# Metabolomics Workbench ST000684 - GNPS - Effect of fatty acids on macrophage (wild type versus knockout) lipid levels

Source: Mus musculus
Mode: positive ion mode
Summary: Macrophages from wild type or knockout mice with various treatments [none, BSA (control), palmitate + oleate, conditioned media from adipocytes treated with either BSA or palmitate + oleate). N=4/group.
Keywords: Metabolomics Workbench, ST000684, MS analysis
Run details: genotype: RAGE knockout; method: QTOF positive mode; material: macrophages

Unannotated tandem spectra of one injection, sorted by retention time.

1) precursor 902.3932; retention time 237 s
m/z	RA
649.211	42
689.242	49
767.288	119
807.320	97
885.366	1000
886.367	68
902.393	109

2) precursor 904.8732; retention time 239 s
m/z	RA
769.294	48
770.294	44
885.367	252
886.369	99
887.373	430
888.375	1000
904.870	66

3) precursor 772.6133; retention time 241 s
m/z	RA
184.072	77
257.191	22
364.261	68
373.233	18
391.247	32
532.279	24
576.366	20
613.482	70
631.489	53
654.413	26
736.493	61
754.505	162
755.588	130
772.613	1000

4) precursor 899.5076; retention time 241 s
m/z	RA
184.073	200
509.346	116
639.508	434
841.582	132
863.562	84
881.473	68
881.526	118
881.566	102
881.601	150
882.526	68
885.381	68
891.374	1000
892.390	209
899.511	489

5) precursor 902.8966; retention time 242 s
m/z	RA
689.243	45
690.247	41
767.289	98
768.292	113
807.322	71
808.323	96
885.366	820
886.370	1000
887.369	147
888.328	44
888.775	140
902.899	45

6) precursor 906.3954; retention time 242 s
m/z	RA
886.368	74
887.370	83
888.374	78
889.381	1000
906.395	176

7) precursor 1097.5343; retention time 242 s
m/z	RA
885.369	1000
886.372	286
902.393	216
902.900	43
903.396	44

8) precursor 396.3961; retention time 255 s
m/z	RA
59.063	1000
151.153	42
295.185	44
351.344	194
379.340	84
396.395	978

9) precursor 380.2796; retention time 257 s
m/z	RA
102.128	1000
149.021	40
195.122	53
251.044	56
363.300	46
380.279	209

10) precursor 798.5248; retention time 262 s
m/z	RA
149.023	75
184.073	322
391.284	417
407.244	63
639.497	67
657.508	79
780.551	1000

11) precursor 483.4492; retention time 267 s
m/z	RA
59.060	917
88.108	160
88.116	1000
270.276	701
363.308	650
370.366	328
425.349	703
433.399	177
439.299	536
442.292	179
448.417	361
465.394	552
466.372	552
468.331	184

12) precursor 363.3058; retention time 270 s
m/z	RA
57.072	19
139.051	17
149.023	63
157.096	80
159.118	75
195.115	35
198.981	20
213.171	32
242.946	23
251.047	114
280.167	18
281.226	18
310.252	25
363.304	1000

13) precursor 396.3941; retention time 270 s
m/z	RA
59.063	1000
338.336	76
379.356	94
396.393	994

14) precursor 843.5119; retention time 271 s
m/z	RA
184.072	1000
185.074	148
359.257	70
361.273	70
385.272	47
387.289	93
825.581	981

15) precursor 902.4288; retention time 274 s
m/z	RA
767.290	61
807.320	42
844.591	90
885.369	1000

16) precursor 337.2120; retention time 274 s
m/z	RA
59.063	1000
337.212	464

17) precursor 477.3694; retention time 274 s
m/z	RA
59.063	296
86.073	27
149.022	18
198.122	14
301.149	50
340.187	27
391.281	67
403.192	29
442.310	71
445.352	20
460.291	52
460.342	21
477.368	1000

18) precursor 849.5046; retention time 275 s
m/z	RA
184.072	104
311.236	44
385.273	1000
521.263	48
831.495	102
831.557	69

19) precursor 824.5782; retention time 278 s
m/z	RA
184.072	103
665.517	43
683.517	20
748.486	19
806.568	398
824.569	1000

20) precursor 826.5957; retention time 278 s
m/z	RA
184.072	112
361.271	18
362.276	17
385.270	21
386.275	24
391.285	17
419.316	17
641.511	25
667.525	42
685.537	16
790.537	19
808.578	236
826.589	1000

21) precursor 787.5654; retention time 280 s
m/z	RA
184.072	407
185.073	70
311.258	499
312.261	347
313.272	210
314.275	134
359.258	116
361.272	301
362.278	302
598.498	80
602.516	103
752.483	110
769.550	1000
770.499	607

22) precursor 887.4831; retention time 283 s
m/z	RA
385.273	882
386.277	858
387.289	1000
388.292	999
698.521	76
852.524	193
870.534	562

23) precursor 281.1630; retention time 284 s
m/z	RA
121.029	59
149.023	589
150.026	879
151.028	1000
205.086	41
206.088	98
207.091	165
281.164	267

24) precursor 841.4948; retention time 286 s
m/z	RA
184.073	142
361.272	17
383.252	21
457.229	36
481.230	177
505.233	68
656.568	12
741.547	11
783.519	11
783.575	21
823.534	12
823.611	12
823.645	18
841.499	1000

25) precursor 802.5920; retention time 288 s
m/z	RA
184.072	120
362.274	12
617.517	24
643.528	21
784.576	271
802.586	1000

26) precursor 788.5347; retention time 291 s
m/z	RA
184.073	41
311.257	47
335.257	52
337.273	612
339.289	66
363.288	42
399.253	25
603.535	41
647.501	45
753.505	49
770.538	91
771.515	180
788.539	1000

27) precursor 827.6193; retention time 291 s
m/z	RA
184.073	40
256.264	20
361.274	22
387.290	36
391.286	6
644.560	110
668.540	9
768.552	128
809.586	70
827.623	1000

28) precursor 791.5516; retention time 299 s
m/z	RA
184.072	282
387.289	240
606.550	1000
632.517	138
650.498	134
650.517	295
650.555	97
732.405	123
732.449	212
732.479	177
733.492	112
733.582	94
773.535	974
774.536	108

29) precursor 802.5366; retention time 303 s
m/z	RA
184.073	1000
185.076	42
617.520	112
619.472	69
643.519	75
661.537	61
743.441	52
743.470	51
744.500	53
784.582	896

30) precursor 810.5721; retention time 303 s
m/z	RA
184.072	132
401.267	24
625.517	40
651.535	18
669.546	16
752.522	367
792.585	222
810.577	1000

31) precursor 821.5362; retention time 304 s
m/z	RA
184.072	21
337.272	54
339.290	401
361.274	55
363.290	84
385.273	241
387.289	42
638.478	33
649.511	33
762.477	43
803.521	45
821.543	1000

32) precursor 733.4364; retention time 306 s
m/z	RA
184.073	413
455.311	55
548.470	151
592.493	63
675.543	1000
733.439	947

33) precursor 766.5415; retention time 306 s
m/z	RA
184.072	115
311.257	46
312.263	33
339.284	35
340.290	48
385.271	31
389.304	35
607.503	35
625.517	91
678.507	83
679.509	404
748.524	178
749.516	68
766.534	1000

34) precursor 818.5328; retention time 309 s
m/z	RA
184.073	118
633.519	32
635.465	105
635.537	26
678.501	65
698.569	22
759.435	85
759.463	147
760.581	240
760.624	37
800.564	50
800.612	41
801.554	35
818.533	1000

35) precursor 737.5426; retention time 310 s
m/z	RA
184.072	180
678.500	70
679.506	1000

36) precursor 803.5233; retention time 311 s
m/z	RA
184.071	350
185.075	45
339.288	1000
385.273	549
413.262	953
716.522	44
785.516	129
785.583	346
786.519	68

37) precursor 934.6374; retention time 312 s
m/z	RA
415.173	48
471.235	56
527.298	79
581.237	46
583.369	32
619.286	28
637.299	81
639.431	25
675.350	43
693.358	124
731.411	71
749.423	219
805.488	61
934.637	1000

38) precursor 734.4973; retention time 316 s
m/z	RA
184.072	72
549.486	1000
734.501	573

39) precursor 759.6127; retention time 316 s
m/z	RA
184.072	234
618.518	78
701.558	1000

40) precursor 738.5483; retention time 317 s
m/z	RA
184.072	170
549.488	381
597.480	17
721.499	30
738.555	1000

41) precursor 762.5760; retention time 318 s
m/z	RA
184.073	159
704.522	1000
762.576	229

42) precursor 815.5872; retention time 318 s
m/z	RA
184.074	64
339.289	884
340.293	1000
361.271	716
362.278	707
388.291	41
626.526	120
728.519	63
762.528	51
780.528	346
798.535	879

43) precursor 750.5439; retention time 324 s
m/z	RA
184.073	161
496.338	61
567.436	88
691.427	86
692.520	397
750.545	1000

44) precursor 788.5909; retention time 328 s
m/z	RA
184.073	146
599.505	207
730.539	1000
788.585	244

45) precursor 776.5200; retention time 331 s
m/z	RA
184.072	40
281.049	15
341.020	15
355.067	30
371.101	30
429.088	19
445.119	19
503.108	16
571.474	16
593.452	151
717.444	141
718.531	77
731.534	7
776.521	1000

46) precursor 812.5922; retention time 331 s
m/z	RA
184.072	150
626.522	63
627.524	317
754.536	1000
794.584	41

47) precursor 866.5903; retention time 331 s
m/z	RA
184.073	51
339.289	41
361.275	61
363.288	475
365.303	559
387.287	458
389.303	481
391.318	88
589.515	193
677.545	40
808.571	78
831.549	111
849.557	480
866.596	1000

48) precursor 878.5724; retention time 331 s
m/z	RA
184.072	116
377.305	14
387.288	14
601.516	208
861.543	35
878.566	1000

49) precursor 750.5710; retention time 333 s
m/z	RA
184.073	229
313.274	56
314.277	51
339.291	50
340.293	47
565.510	135
609.488	40
692.519	1000

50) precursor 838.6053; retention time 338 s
m/z	RA
184.073	118
653.542	48
780.554	1000
838.604	237

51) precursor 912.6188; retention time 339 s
m/z	RA
184.072	95
635.538	488
854.567	1000
895.571	170
912.615	388

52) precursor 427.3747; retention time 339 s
m/z	RA
57.071	52
105.028	77
121.099	69
139.111	242
185.115	1000
203.133	72
297.228	87
315.249	67
319.198	427
343.200	93
383.176	49
397.741	75
410.328	77
410.402	304

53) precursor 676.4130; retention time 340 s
m/z	RA
119.086	199
184.071	47
282.281	134
345.187	210
423.232	308
463.262	22
463.277	22
535.461	60
535.492	27
541.294	28
541.314	89
581.347	48
659.489	25
676.411	1000

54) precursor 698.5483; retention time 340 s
m/z	RA
262.252	358
264.270	64
500.483	133
518.495	445
680.544	1000
698.556	482

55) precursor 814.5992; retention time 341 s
m/z	RA
184.073	197
756.555	590
814.594	1000

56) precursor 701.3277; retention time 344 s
m/z	RA
184.074	1000
560.482	194

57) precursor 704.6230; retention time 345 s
m/z	RA
86.098	42
125.000	103
184.073	1000
184.962	64
185.075	429
686.568	230
702.331	86

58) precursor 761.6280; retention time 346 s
m/z	RA
184.073	251
703.575	1000
761.622	168

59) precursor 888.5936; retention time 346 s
m/z	RA
611.537	1000
830.571	163
871.568	320

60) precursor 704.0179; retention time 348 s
m/z	RA
125.000	92
184.073	1000
185.075	250
685.565	48
686.568	79
